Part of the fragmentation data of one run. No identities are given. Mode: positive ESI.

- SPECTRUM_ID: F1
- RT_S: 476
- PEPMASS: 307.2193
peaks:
mz[305.158]=100 mz[216.900]=36 mz[155.033]=31 mz[259.247]=28 mz[201.078]=27 mz[290.886]=23
mz[250.912]=23 mz[305.213]=22

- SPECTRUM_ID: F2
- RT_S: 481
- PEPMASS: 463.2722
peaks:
mz[240.209]=100 mz[317.203]=83 mz[260.116]=69 mz[351.858]=69 mz[461.281]=68 mz[380.144]=66
mz[431.272]=65 mz[398.891]=63 mz[207.046]=62 mz[197.018]=57 mz[291.878]=54 mz[461.317]=48

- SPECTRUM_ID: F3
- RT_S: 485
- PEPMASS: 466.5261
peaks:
mz[466.532]=100 mz[463.775]=14 mz[463.272]=8 mz[115.119]=7 mz[464.285]=6 mz[413.217]=5
mz[464.773]=5 mz[321.257]=4 mz[417.260]=4 mz[129.989]=4 mz[405.177]=4 mz[385.819]=4
mz[420.898]=4 mz[249.257]=4 mz[336.203]=4 mz[447.395]=4 mz[464.242]=4 mz[464.443]=4

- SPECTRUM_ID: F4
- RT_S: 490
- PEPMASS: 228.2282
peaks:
mz[145.930]=100 mz[185.112]=64 mz[186.960]=56 mz[184.888]=42 mz[204.958]=37 mz[69.010]=36
mz[126.959]=36 mz[158.963]=35 mz[170.085]=34 mz[183.090]=34 mz[146.963]=33 mz[208.110]=32
mz[201.056]=31 mz[143.959]=30 mz[123.076]=29 mz[144.958]=29 mz[143.998]=29 mz[163.935]=29

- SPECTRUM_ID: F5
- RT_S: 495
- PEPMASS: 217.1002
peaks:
mz[143.083]=100 mz[125.058]=92 mz[215.084]=92 mz[125.095]=91 mz[170.940]=83 mz[147.006]=81
mz[182.001]=79 mz[124.156]=70 mz[175.988]=68 mz[198.916]=66

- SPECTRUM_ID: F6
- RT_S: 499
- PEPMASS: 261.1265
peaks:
mz[259.284]=100 mz[259.079]=67 mz[235.210]=50 mz[241.153]=42 mz[141.163]=38 mz[219.054]=37
mz[243.207]=36 mz[258.280]=35 mz[163.156]=34 mz[199.096]=33 mz[169.820]=31 mz[259.107]=30
mz[176.988]=28 mz[220.943]=28

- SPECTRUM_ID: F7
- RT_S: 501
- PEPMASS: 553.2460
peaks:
mz[551.354]=100 mz[397.438]=49 mz[215.093]=47 mz[531.318]=44 mz[288.924]=43 mz[158.069]=41
mz[362.920]=41 mz[220.941]=41 mz[331.921]=40 mz[419.189]=40 mz[103.957]=39 mz[278.887]=39
mz[466.238]=39 mz[550.850]=39 mz[517.156]=38 mz[270.977]=37 mz[296.271]=37 mz[443.874]=37

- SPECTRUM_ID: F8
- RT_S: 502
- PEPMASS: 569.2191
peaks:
mz[226.951]=100 mz[539.507]=35 mz[532.806]=31 mz[412.925]=31 mz[430.924]=28 mz[552.543]=28
mz[508.789]=26 mz[543.341]=26 mz[216.918]=26 mz[280.295]=26 mz[301.178]=25 mz[314.303]=25
mz[331.178]=25 mz[510.982]=25 mz[362.929]=24 mz[564.471]=24 mz[566.359]=23 mz[265.971]=23

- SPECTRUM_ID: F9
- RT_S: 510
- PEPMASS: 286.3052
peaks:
mz[284.293]=100 mz[268.294]=59 mz[184.980]=30 mz[215.058]=27 mz[131.103]=26 mz[217.106]=26
mz[121.073]=26 mz[269.054]=26 mz[243.251]=24 mz[262.091]=24 mz[189.161]=22 mz[255.743]=22
mz[258.094]=22 mz[220.922]=21 mz[158.111]=21 mz[212.233]=21 mz[280.889]=20 mz[207.178]=20

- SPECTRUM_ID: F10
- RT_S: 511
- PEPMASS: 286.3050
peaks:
mz[284.295]=100 mz[268.287]=22 mz[117.096]=21 mz[253.216]=19 mz[237.116]=18 mz[223.114]=15
mz[245.111]=14 mz[175.978]=13 mz[141.052]=13 mz[123.106]=13 mz[95.014]=12 mz[191.941]=12
mz[284.152]=12 mz[220.929]=11 mz[256.109]=11

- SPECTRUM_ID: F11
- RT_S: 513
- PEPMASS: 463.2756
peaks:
mz[177.110]=100 mz[220.938]=89 mz[129.049]=85 mz[439.849]=84 mz[214.253]=82 mz[445.817]=82
mz[461.070]=82 mz[432.181]=73 mz[327.945]=69 mz[326.343]=65 mz[290.167]=64 mz[461.170]=55

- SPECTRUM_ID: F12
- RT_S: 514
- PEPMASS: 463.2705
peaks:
mz[227.200]=100 mz[393.213]=87 mz[219.176]=82 mz[368.331]=82 mz[226.960]=80 mz[242.281]=78
mz[333.170]=75 mz[348.253]=75 mz[214.253]=67 mz[417.870]=62 mz[329.937]=60 mz[288.924]=58

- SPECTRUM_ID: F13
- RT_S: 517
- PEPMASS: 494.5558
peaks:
mz[491.303]=100 mz[492.287]=72 mz[465.255]=59 mz[167.110]=57 mz[392.868]=56 mz[288.922]=52
mz[243.294]=48 mz[464.276]=46 mz[275.081]=44 mz[455.378]=44 mz[428.849]=43 mz[356.897]=42
mz[270.312]=40 mz[429.900]=40 mz[425.898]=39 mz[478.493]=39 mz[492.566]=38 mz[486.471]=37

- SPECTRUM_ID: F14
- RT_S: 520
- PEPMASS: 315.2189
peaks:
mz[313.209]=100 mz[280.238]=53 mz[230.891]=52 mz[255.159]=51 mz[184.891]=50 mz[159.066]=49
mz[171.005]=48 mz[275.157]=47 mz[158.963]=45 mz[269.168]=45 mz[295.158]=42 mz[313.295]=42
mz[127.950]=39 mz[125.129]=37 mz[276.890]=37

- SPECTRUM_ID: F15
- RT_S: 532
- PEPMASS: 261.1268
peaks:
mz[259.116]=100 mz[259.079]=93 mz[258.278]=76 mz[259.281]=63 mz[213.011]=54 mz[156.086]=49
mz[105.965]=48 mz[49.976]=47 mz[201.095]=44 mz[222.903]=44 mz[259.250]=44 mz[258.213]=43
mz[162.978]=41 mz[134.983]=37 mz[217.860]=36 mz[123.118]=35

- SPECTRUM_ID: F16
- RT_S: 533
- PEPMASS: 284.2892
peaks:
mz[282.277]=100 mz[100.081]=93 mz[234.737]=92 mz[102.020]=90 mz[116.109]=90 mz[224.031]=88
mz[251.812]=88 mz[269.309]=83 mz[155.033]=82 mz[149.131]=80 mz[217.076]=77 mz[241.859]=77
mz[243.925]=77 mz[81.040]=73 mz[191.178]=73 mz[205.086]=73 mz[186.059]=72 mz[242.888]=72

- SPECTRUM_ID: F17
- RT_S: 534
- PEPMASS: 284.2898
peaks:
mz[102.093]=100 mz[282.276]=63 mz[265.702]=56 mz[125.098]=47 mz[161.018]=46 mz[121.103]=46
mz[199.945]=46 mz[164.882]=43 mz[168.087]=43 mz[266.117]=43 mz[129.087]=42 mz[243.900]=42
mz[228.134]=40 mz[240.271]=40 mz[256.246]=40 mz[192.190]=39 mz[209.839]=39 mz[134.982]=38

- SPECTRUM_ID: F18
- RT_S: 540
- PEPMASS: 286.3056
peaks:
mz[286.310]=100 mz[284.298]=10 mz[121.103]=8 mz[266.224]=8 mz[248.239]=7 mz[239.032]=7
mz[266.260]=6 mz[135.999]=6 mz[215.054]=5

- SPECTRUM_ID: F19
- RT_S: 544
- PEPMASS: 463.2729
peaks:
mz[199.090]=100 mz[393.209]=94 mz[149.092]=92 mz[328.951]=92 mz[457.551]=92 mz[461.309]=92
mz[226.942]=90 mz[401.826]=90 mz[392.406]=82 mz[380.124]=80 mz[242.284]=78 mz[285.003]=75
mz[347.986]=71 mz[405.160]=71

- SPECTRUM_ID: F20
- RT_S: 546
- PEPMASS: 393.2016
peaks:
mz[393.207]=100 mz[391.242]=10 mz[313.725]=9 mz[167.984]=9 mz[173.133]=9 mz[257.251]=8
mz[321.111]=8 mz[391.210]=8 mz[300.079]=8 mz[391.326]=8 mz[214.952]=7 mz[377.200]=7
mz[345.174]=7 mz[161.131]=7 mz[213.048]=7 mz[200.204]=7 mz[319.234]=7 mz[239.050]=7

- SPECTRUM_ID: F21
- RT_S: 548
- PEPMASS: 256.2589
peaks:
mz[238.248]=100 mz[247.259]=77 mz[229.205]=74 mz[86.043]=71 mz[181.092]=71 mz[238.159]=71
mz[189.161]=67 mz[127.150]=61 mz[130.093]=59 mz[135.117]=58 mz[239.161]=58 mz[98.095]=54
mz[210.904]=51

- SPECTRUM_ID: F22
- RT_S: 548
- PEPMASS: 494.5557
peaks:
mz[494.563]=100 mz[492.552]=11 mz[270.309]=8 mz[226.952]=8 mz[288.923]=7 mz[213.077]=6
mz[271.321]=6 mz[491.211]=6 mz[242.288]=6 mz[274.804]=5 mz[437.240]=5 mz[492.195]=5
mz[247.860]=5 mz[471.790]=5 mz[455.119]=4 mz[183.915]=4 mz[330.947]=4

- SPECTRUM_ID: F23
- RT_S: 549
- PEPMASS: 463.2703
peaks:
mz[417.833]=100 mz[149.140]=88 mz[393.216]=88 mz[235.855]=84 mz[297.214]=84 mz[259.952]=81
mz[358.143]=78 mz[242.284]=72 mz[380.229]=71 mz[287.009]=69 mz[293.901]=69 mz[460.331]=69
mz[387.263]=60 mz[395.195]=60 mz[461.267]=50

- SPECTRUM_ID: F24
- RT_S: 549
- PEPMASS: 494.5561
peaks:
mz[242.283]=100 mz[492.550]=92 mz[492.295]=70 mz[125.144]=58 mz[296.099]=55 mz[481.375]=49
mz[363.068]=47 mz[385.225]=47 mz[405.172]=45 mz[239.990]=44 mz[491.334]=42 mz[227.086]=41
mz[424.906]=41 mz[453.838]=40 mz[362.325]=38 mz[417.797]=37 mz[431.768]=37 mz[464.277]=37

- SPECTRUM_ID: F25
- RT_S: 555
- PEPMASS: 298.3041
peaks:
mz[256.264]=100 mz[257.265]=17 mz[184.889]=12 mz[223.144]=7 mz[251.209]=5 mz[102.086]=5
mz[265.219]=5 mz[160.965]=5 mz[186.227]=5 mz[238.250]=4 mz[172.168]=4

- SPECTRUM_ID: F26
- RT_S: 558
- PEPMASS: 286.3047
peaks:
mz[284.294]=100 mz[205.999]=12 mz[151.182]=10 mz[176.084]=10 mz[268.304]=10 mz[179.139]=9
mz[258.133]=9 mz[262.879]=9 mz[275.131]=9 mz[245.112]=9 mz[269.312]=9 mz[220.958]=9
mz[220.935]=8 mz[144.096]=8 mz[162.808]=8 mz[217.077]=8 mz[172.097]=8 mz[184.887]=8

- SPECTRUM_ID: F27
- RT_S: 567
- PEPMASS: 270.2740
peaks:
mz[135.004]=100 mz[147.125]=82 mz[251.198]=76 mz[149.128]=74 mz[186.874]=74 mz[268.196]=71
mz[184.882]=68 mz[111.120]=64 mz[139.889]=56 mz[212.990]=52 mz[231.851]=48

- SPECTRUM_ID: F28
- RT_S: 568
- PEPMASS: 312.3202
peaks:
mz[310.304]=100 mz[157.104]=49 mz[211.141]=48 mz[282.251]=48 mz[139.969]=47 mz[146.101]=47
mz[222.158]=46 mz[270.100]=44 mz[310.266]=43 mz[263.061]=42 mz[133.001]=38 mz[123.115]=38
mz[176.940]=38 mz[293.114]=36 mz[158.961]=35 mz[108.126]=34 mz[251.199]=34 mz[292.307]=34

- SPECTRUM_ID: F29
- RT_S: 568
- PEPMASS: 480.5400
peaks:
mz[166.095]=100 mz[472.720]=94 mz[413.273]=74 mz[446.292]=70 mz[478.326]=70 mz[447.294]=68
mz[227.086]=67 mz[208.955]=64 mz[228.266]=64 mz[256.299]=61 mz[337.255]=61 mz[407.198]=61
mz[307.206]=56 mz[447.803]=56 mz[459.136]=53 mz[184.886]=50

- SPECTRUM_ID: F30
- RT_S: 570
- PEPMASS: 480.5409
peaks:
mz[256.316]=100 mz[247.040]=95 mz[188.098]=90 mz[283.265]=89 mz[331.860]=86 mz[226.957]=78
mz[132.105]=73 mz[284.264]=73 mz[442.290]=70 mz[228.266]=67 mz[477.762]=67 mz[478.205]=65
mz[293.809]=63 mz[366.809]=63 mz[474.023]=62 mz[133.095]=60 mz[271.285]=56 mz[475.563]=56

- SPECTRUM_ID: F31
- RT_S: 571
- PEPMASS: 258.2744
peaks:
mz[189.164]=100 mz[256.258]=78 mz[166.971]=55 mz[113.847]=54 mz[135.001]=49 mz[239.152]=49
mz[159.079]=47 mz[177.078]=47 mz[189.186]=47 mz[215.043]=44 mz[208.038]=43 mz[133.084]=40
mz[126.905]=39 mz[235.180]=39

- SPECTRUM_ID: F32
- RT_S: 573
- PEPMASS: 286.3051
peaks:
mz[245.079]=100 mz[147.118]=87 mz[175.147]=87 mz[217.102]=78 mz[216.859]=72 mz[284.294]=72
mz[143.026]=70

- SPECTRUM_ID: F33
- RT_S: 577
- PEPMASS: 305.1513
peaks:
mz[303.102]=100 mz[285.830]=85 mz[255.915]=79 mz[109.105]=77 mz[222.122]=74 mz[167.036]=72
mz[270.278]=72 mz[194.917]=64 mz[267.160]=64 mz[121.963]=62 mz[259.012]=62 mz[299.887]=62
mz[303.189]=62 mz[158.016]=61 mz[258.116]=59 mz[238.906]=57

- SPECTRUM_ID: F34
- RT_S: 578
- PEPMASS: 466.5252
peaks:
mz[463.773]=100 mz[129.986]=74 mz[463.271]=72 mz[226.951]=51 mz[270.315]=40 mz[464.482]=40
mz[431.271]=37 mz[331.961]=35 mz[283.178]=33 mz[418.183]=33 mz[419.168]=30 mz[242.294]=29
mz[399.249]=29 mz[362.923]=29 mz[198.961]=28 mz[128.954]=27 mz[464.782]=27 mz[127.152]=26

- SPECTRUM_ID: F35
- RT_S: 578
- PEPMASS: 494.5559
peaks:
mz[226.950]=100 mz[437.231]=53 mz[492.555]=48 mz[158.959]=46 mz[437.265]=35 mz[270.311]=33
mz[430.920]=32 mz[242.283]=29 mz[283.255]=27 mz[492.795]=27 mz[492.751]=25 mz[321.785]=25
mz[458.360]=25 mz[196.097]=23 mz[453.784]=23 mz[429.174]=23 mz[487.310]=23 mz[305.714]=22

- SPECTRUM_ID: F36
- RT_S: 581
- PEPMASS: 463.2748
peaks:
mz[463.280]=100 mz[436.354]=50 mz[242.292]=38 mz[331.175]=38 mz[328.886]=36 mz[349.844]=36
mz[120.985]=36 mz[461.393]=36 mz[155.991]=35 mz[422.811]=34 mz[426.133]=34 mz[426.507]=32
mz[394.214]=31 mz[457.329]=30 mz[291.222]=29 mz[329.995]=29 mz[390.213]=29 mz[393.207]=26

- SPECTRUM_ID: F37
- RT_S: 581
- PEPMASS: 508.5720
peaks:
mz[189.134]=100 mz[201.081]=94 mz[306.893]=94 mz[371.161]=94 mz[505.827]=94 mz[506.829]=94
mz[221.157]=91 mz[506.928]=87 mz[285.328]=83 mz[321.239]=83 mz[348.796]=83 mz[438.252]=83
mz[301.180]=81 mz[270.319]=78 mz[308.889]=78 mz[265.964]=76 mz[505.280]=76 mz[268.291]=74

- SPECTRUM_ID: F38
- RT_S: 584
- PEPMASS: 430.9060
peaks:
mz[226.951]=100 mz[429.316]=20 mz[158.963]=16 mz[320.865]=15 mz[429.164]=15 mz[415.254]=14
mz[429.243]=13 mz[294.953]=12 mz[429.279]=12 mz[123.115]=9 mz[195.123]=8 mz[428.230]=8
mz[78.074]=8 mz[367.186]=8 mz[177.117]=7 mz[219.045]=7 mz[311.288]=7 mz[361.128]=7

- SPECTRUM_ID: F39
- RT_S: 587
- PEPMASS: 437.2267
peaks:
mz[253.872]=100 mz[326.789]=89 mz[371.052]=84 mz[195.126]=82 mz[434.481]=82 mz[165.020]=81
mz[226.954]=79 mz[184.896]=77 mz[218.916]=77 mz[254.875]=73 mz[372.161]=73 mz[216.962]=69
mz[422.251]=69 mz[434.254]=66 mz[200.957]=65 mz[312.925]=65 mz[200.869]=63 mz[399.754]=61

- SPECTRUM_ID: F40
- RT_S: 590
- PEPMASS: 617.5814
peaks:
mz[320.293]=100 mz[321.294]=36 mz[347.904]=11 mz[573.338]=10 mz[614.338]=8 mz[354.881]=7
mz[600.492]=7 mz[333.126]=7 mz[396.256]=7 mz[228.206]=7 mz[606.893]=7 mz[279.918]=6
mz[481.886]=6 mz[226.958]=6 mz[158.968]=6 mz[322.302]=6 mz[166.088]=6 mz[209.902]=6

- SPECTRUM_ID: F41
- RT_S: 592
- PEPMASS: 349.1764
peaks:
mz[349.180]=100 mz[346.321]=14 mz[264.836]=11 mz[182.194]=11 mz[289.120]=11 mz[215.054]=9
mz[242.181]=9 mz[347.131]=8

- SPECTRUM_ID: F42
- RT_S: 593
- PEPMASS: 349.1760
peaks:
mz[318.161]=100 mz[347.178]=50 mz[288.731]=47 mz[313.168]=44 mz[235.143]=43 mz[226.178]=41
mz[297.742]=40 mz[282.960]=37 mz[280.888]=35 mz[327.087]=35

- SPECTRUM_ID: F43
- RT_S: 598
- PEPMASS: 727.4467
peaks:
mz[727.457]=100 mz[301.850]=12 mz[685.435]=12 mz[658.349]=11 mz[480.873]=11 mz[540.353]=10
mz[158.963]=10 mz[265.163]=10 mz[556.883]=10 mz[332.233]=10 mz[410.748]=9 mz[505.400]=9
mz[609.387]=9 mz[686.439]=9 mz[406.744]=9 mz[723.490]=9 mz[372.168]=9 mz[620.383]=9

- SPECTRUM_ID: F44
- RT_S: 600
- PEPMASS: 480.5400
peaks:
mz[256.295]=100 mz[242.278]=90 mz[478.273]=79 mz[311.178]=66 mz[309.211]=65 mz[411.233]=60
mz[478.314]=57 mz[447.293]=56 mz[265.167]=55 mz[276.943]=53 mz[403.088]=53 mz[184.885]=52
mz[313.154]=50 mz[463.346]=50 mz[298.072]=49 mz[441.278]=49 mz[465.388]=49 mz[408.198]=48

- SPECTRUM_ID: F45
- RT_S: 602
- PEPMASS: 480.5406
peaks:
mz[478.293]=100 mz[121.066]=98 mz[277.927]=92 mz[166.088]=90 mz[313.919]=89 mz[478.536]=87
mz[450.266]=82 mz[316.799]=79 mz[469.105]=77 mz[226.954]=76 mz[399.217]=76 mz[256.300]=74
mz[270.315]=74 mz[477.792]=71 mz[127.145]=69 mz[429.426]=68 mz[297.189]=63 mz[147.113]=61

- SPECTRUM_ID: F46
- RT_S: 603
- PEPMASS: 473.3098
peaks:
mz[361.191]=100 mz[305.128]=92 mz[417.255]=67 mz[249.067]=56 mz[362.194]=31 mz[306.133]=24
mz[418.262]=15 mz[275.094]=8 mz[250.069]=8 mz[309.127]=6 mz[364.217]=6 mz[158.978]=6
mz[164.872]=6 mz[433.490]=6 mz[418.130]=5 mz[419.251]=5 mz[363.227]=5 mz[305.279]=5

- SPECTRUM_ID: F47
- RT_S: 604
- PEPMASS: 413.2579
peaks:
mz[410.475]=100 mz[411.478]=45 mz[183.066]=37 mz[380.272]=34 mz[243.157]=33 mz[359.776]=31
mz[254.075]=30 mz[369.080]=29 mz[209.035]=29 mz[270.319]=29 mz[280.805]=28 mz[109.096]=27
mz[411.345]=26 mz[372.372]=25 mz[390.186]=25 mz[268.274]=24 mz[285.050]=24 mz[127.111]=24

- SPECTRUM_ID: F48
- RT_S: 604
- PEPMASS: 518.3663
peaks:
mz[473.318]=100 mz[361.194]=96 mz[305.130]=75 mz[474.323]=46 mz[451.375]=25 mz[362.198]=24
mz[417.253]=22 mz[249.066]=18 mz[452.380]=18 mz[306.130]=16 mz[173.032]=15 mz[503.312]=14
mz[249.920]=11 mz[473.403]=11 mz[363.219]=10 mz[453.397]=9 mz[305.180]=9 mz[369.799]=8

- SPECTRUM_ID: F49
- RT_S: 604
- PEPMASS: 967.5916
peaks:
mz[495.299]=100 mz[496.302]=31 mz[494.563]=31 mz[495.570]=16 mz[492.548]=6 mz[497.305]=4
mz[226.952]=4 mz[536.332]=3 mz[417.249]=3 mz[430.914]=2 mz[245.117]=2 mz[494.918]=2
mz[417.288]=2 mz[493.567]=2 mz[341.313]=2 mz[220.929]=2 mz[747.858]=2 mz[174.952]=2

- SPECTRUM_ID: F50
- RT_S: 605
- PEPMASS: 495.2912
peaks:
mz[226.952]=100 mz[492.553]=29 mz[492.302]=27

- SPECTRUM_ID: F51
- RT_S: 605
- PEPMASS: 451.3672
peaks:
mz[413.265]=100 mz[449.278]=24 mz[182.049]=20 mz[163.141]=19 mz[393.205]=19 mz[239.155]=18
mz[414.257]=18 mz[448.266]=18 mz[155.170]=17 mz[320.875]=17 mz[175.142]=16 mz[448.772]=15
mz[133.988]=15 mz[448.481]=15 mz[350.180]=15 mz[385.228]=15 mz[323.201]=14 mz[418.741]=14

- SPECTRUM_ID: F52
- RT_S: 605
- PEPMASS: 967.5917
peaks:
mz[495.299]=100 mz[494.564]=82 mz[496.301]=28 mz[226.955]=25 mz[495.566]=19 mz[497.303]=19
mz[362.925]=16 mz[498.294]=14 mz[492.551]=13 mz[833.825]=12 mz[498.903]=12 mz[496.570]=11
mz[493.542]=11 mz[500.509]=10 mz[513.306]=10 mz[200.954]=10 mz[117.091]=10 mz[784.323]=10

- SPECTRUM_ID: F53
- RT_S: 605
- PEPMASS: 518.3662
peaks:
mz[451.376]=100 mz[361.191]=55 mz[452.383]=52 mz[473.313]=48 mz[453.379]=18 mz[305.130]=18
mz[518.370]=15 mz[474.333]=14 mz[451.060]=10 mz[232.128]=10 mz[172.006]=9 mz[485.787]=9
mz[453.427]=9 mz[158.968]=9 mz[271.078]=8 mz[306.125]=8 mz[249.072]=8 mz[317.905]=8

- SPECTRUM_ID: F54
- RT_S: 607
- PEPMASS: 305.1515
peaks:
mz[303.134]=100 mz[303.101]=91 mz[265.952]=57 mz[237.867]=52

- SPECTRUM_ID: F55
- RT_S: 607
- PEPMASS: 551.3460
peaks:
mz[551.353]=100 mz[549.477]=11 mz[482.345]=9 mz[510.977]=9 mz[472.521]=8 mz[299.289]=8
mz[439.194]=8 mz[171.119]=8 mz[199.096]=8 mz[510.469]=8 mz[127.044]=7 mz[356.852]=7
mz[366.786]=7 mz[469.954]=7 mz[226.944]=7 mz[231.138]=7 mz[249.153]=7 mz[254.144]=7

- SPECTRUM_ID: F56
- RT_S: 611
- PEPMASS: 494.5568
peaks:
mz[226.953]=100 mz[492.542]=19 mz[158.962]=17 mz[427.280]=14 mz[220.932]=14 mz[429.178]=12
mz[294.939]=12 mz[361.798]=12 mz[271.899]=12 mz[492.299]=12 mz[491.528]=11 mz[491.247]=11
mz[455.310]=10 mz[464.251]=10 mz[240.786]=10 mz[363.787]=10 mz[401.240]=10 mz[294.816]=10

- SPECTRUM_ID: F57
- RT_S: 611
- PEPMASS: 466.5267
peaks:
mz[466.532]=100 mz[463.296]=15 mz[265.968]=14 mz[464.276]=13 mz[226.946]=11 mz[463.183]=9
mz[158.969]=9 mz[460.304]=7 mz[396.177]=7 mz[464.777]=7 mz[287.174]=7 mz[181.116]=7
mz[242.289]=7 mz[424.454]=6 mz[356.818]=6 mz[442.135]=6 mz[463.774]=6 mz[184.888]=6

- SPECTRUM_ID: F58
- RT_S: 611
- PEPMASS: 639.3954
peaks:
mz[635.916]=100 mz[430.912]=80 mz[437.152]=63 mz[243.121]=55 mz[489.989]=55 mz[166.083]=54
mz[345.133]=52 mz[271.151]=51 mz[129.989]=49 mz[351.216]=49 mz[615.080]=49 mz[570.322]=48
mz[621.578]=48 mz[295.866]=47 mz[548.358]=47 mz[363.927]=46 mz[431.929]=46 mz[491.325]=46

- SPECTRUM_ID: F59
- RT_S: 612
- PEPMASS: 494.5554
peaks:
mz[226.951]=100 mz[492.552]=59 mz[492.298]=31 mz[242.280]=22 mz[362.929]=22 mz[453.784]=22
mz[430.912]=21 mz[463.779]=21 mz[491.301]=19 mz[462.460]=18 mz[492.263]=17 mz[427.291]=17
mz[387.212]=17 mz[362.166]=16 mz[288.919]=15 mz[393.724]=15 mz[455.327]=14 mz[399.249]=14

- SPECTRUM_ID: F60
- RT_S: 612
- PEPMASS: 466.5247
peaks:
mz[463.279]=100 mz[463.777]=85 mz[464.292]=72 mz[265.965]=57 mz[123.113]=47 mz[329.240]=47
mz[413.807]=47 mz[464.379]=46 mz[240.277]=45 mz[372.161]=45 mz[399.137]=45 mz[129.986]=44
mz[282.836]=43 mz[185.007]=40 mz[184.880]=37 mz[425.320]=36 mz[412.214]=34 mz[435.228]=34

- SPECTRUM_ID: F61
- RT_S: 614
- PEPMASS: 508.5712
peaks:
mz[256.301]=100 mz[306.896]=75 mz[226.947]=67 mz[437.249]=66 mz[305.968]=51 mz[441.253]=50
mz[431.706]=49 mz[449.790]=49 mz[188.100]=48 mz[267.965]=47 mz[468.738]=47 mz[451.889]=46
mz[185.893]=45 mz[506.562]=45 mz[427.293]=45 mz[383.199]=44 mz[439.140]=44 mz[505.377]=44

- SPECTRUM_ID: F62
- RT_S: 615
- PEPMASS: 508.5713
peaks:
mz[306.890]=100 mz[506.575]=92 mz[226.952]=64 mz[505.327]=61 mz[256.304]=59 mz[505.430]=44
mz[324.892]=38 mz[428.288]=38 mz[265.972]=37 mz[506.534]=36 mz[506.220]=35 mz[437.234]=35
mz[493.454]=34 mz[489.782]=33 mz[126.066]=33 mz[375.817]=31 mz[440.271]=31 mz[506.307]=31

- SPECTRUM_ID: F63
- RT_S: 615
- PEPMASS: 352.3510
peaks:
mz[314.192]=100 mz[350.183]=37 mz[287.177]=23 mz[315.198]=18 mz[229.106]=17 mz[142.125]=16
mz[149.953]=14 mz[104.976]=13 mz[151.015]=13 mz[288.177]=13 mz[71.000]=12 mz[195.067]=12
mz[100.077]=11 mz[133.006]=11 mz[191.905]=11 mz[218.089]=11 mz[268.822]=11 mz[231.125]=11

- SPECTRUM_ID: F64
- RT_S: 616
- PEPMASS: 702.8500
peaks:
mz[430.913]=100 mz[226.952]=60 mz[566.891]=39 mz[362.929]=27 mz[158.964]=22 mz[700.220]=17
mz[498.892]=17 mz[699.462]=15 mz[693.072]=13 mz[498.938]=13 mz[417.959]=13 mz[699.400]=12
mz[432.918]=10 mz[605.379]=10 mz[699.966]=10 mz[496.850]=10 mz[318.179]=10 mz[612.933]=10

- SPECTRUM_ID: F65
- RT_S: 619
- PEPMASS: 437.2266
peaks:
mz[320.860]=100 mz[252.877]=64 mz[434.276]=59 mz[435.376]=59 mz[434.746]=57 mz[321.871]=51
mz[303.897]=49 mz[301.180]=46 mz[282.224]=44 mz[435.153]=44 mz[226.957]=43 mz[258.152]=43
mz[253.875]=40 mz[254.891]=40 mz[369.287]=39 mz[435.226]=39 mz[266.891]=38 mz[381.297]=38

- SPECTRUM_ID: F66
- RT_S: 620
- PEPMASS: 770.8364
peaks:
mz[498.899]=100 mz[226.952]=90 mz[566.890]=60 mz[362.924]=50 mz[430.909]=43 mz[634.872]=28
mz[736.488]=26 mz[431.927]=24 mz[693.324]=20 mz[725.739]=19 mz[347.221]=19 mz[454.300]=19
mz[768.515]=19 mz[747.803]=19 mz[666.458]=18 mz[699.959]=18 mz[179.120]=18 mz[626.914]=18

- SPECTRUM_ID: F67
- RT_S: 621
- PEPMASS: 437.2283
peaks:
mz[371.166]=100 mz[434.289]=92 mz[435.338]=66 mz[435.215]=61 mz[279.815]=49 mz[232.896]=45
mz[396.973]=45 mz[307.181]=42 mz[434.767]=42 mz[195.125]=40 mz[216.918]=40 mz[315.154]=39
mz[407.222]=39 mz[300.972]=38 mz[320.860]=38 mz[334.992]=37 mz[403.259]=37 mz[434.206]=37

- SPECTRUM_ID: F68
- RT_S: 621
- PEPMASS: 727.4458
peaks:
mz[226.953]=100 mz[725.491]=59 mz[498.907]=55 mz[685.427]=53 mz[724.981]=50 mz[608.415]=49
mz[724.491]=45 mz[439.281]=44 mz[486.331]=41 mz[697.507]=41 mz[725.449]=40 mz[524.826]=39
mz[723.510]=39 mz[475.298]=37 mz[625.947]=37 mz[275.177]=36 mz[362.931]=36 mz[158.971]=35

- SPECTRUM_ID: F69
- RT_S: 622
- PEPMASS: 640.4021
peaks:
mz[640.407]=100 mz[570.327]=48 mz[226.949]=44 mz[291.841]=43 mz[514.448]=40 mz[381.235]=38
mz[435.116]=38 mz[296.901]=35 mz[569.304]=35 mz[218.080]=33 mz[301.000]=33 mz[355.147]=32
mz[283.178]=31 mz[505.284]=31 mz[209.044]=30 mz[434.945]=30 mz[436.869]=30 mz[481.261]=30

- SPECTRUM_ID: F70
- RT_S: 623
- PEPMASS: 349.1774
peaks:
mz[223.153]=100 mz[311.321]=96 mz[249.146]=73 mz[264.894]=71 mz[318.669]=71 mz[287.144]=67
mz[291.239]=67

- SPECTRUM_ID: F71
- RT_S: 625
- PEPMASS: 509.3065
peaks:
mz[509.314]=100 mz[507.322]=11 mz[308.920]=2 mz[506.273]=2 mz[441.300]=2 mz[226.951]=2
mz[506.376]=2 mz[477.674]=2 mz[404.799]=2 mz[450.130]=2 mz[151.157]=2 mz[350.276]=1
mz[417.735]=1 mz[442.867]=1 mz[227.962]=1 mz[175.110]=1 mz[142.058]=1 mz[225.012]=1

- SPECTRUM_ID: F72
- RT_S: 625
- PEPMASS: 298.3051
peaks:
mz[184.891]=100 mz[252.874]=76 mz[258.273]=64 mz[106.043]=62 mz[296.147]=59 mz[129.069]=57
mz[170.092]=56 mz[101.087]=51 mz[177.120]=51 mz[210.999]=51 mz[229.075]=48 mz[185.882]=44
mz[129.984]=43 mz[195.125]=43 mz[207.100]=43 mz[190.241]=42 mz[276.866]=42 mz[283.174]=41

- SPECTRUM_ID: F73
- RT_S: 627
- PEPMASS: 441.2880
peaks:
mz[439.338]=100 mz[438.243]=84 mz[362.335]=76 mz[438.504]=67 mz[438.289]=49 mz[439.226]=48
mz[293.215]=47 mz[163.077]=46 mz[363.336]=45 mz[439.514]=42 mz[256.258]=40 mz[226.959]=38
mz[218.162]=36 mz[372.160]=36 mz[308.889]=35 mz[195.089]=34 mz[300.123]=33 mz[439.168]=33

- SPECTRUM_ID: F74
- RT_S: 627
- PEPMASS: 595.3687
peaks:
mz[595.377]=100 mz[226.952]=27 mz[362.934]=18 mz[526.292]=17 mz[592.418]=14 mz[525.289]=13
mz[316.207]=12 mz[253.079]=12 mz[243.123]=11 mz[273.156]=11 mz[388.852]=11 mz[592.471]=11
mz[469.254]=10 mz[232.094]=10 mz[294.940]=10 mz[416.235]=10 mz[417.092]=10 mz[509.282]=10

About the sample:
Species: Cyanobacteria
Instrument: maXis
Preparation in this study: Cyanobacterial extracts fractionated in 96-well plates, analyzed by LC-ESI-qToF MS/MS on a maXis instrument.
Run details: method: LC-ESI-qToF MS/MS, maXis
Data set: Cyanobacteria
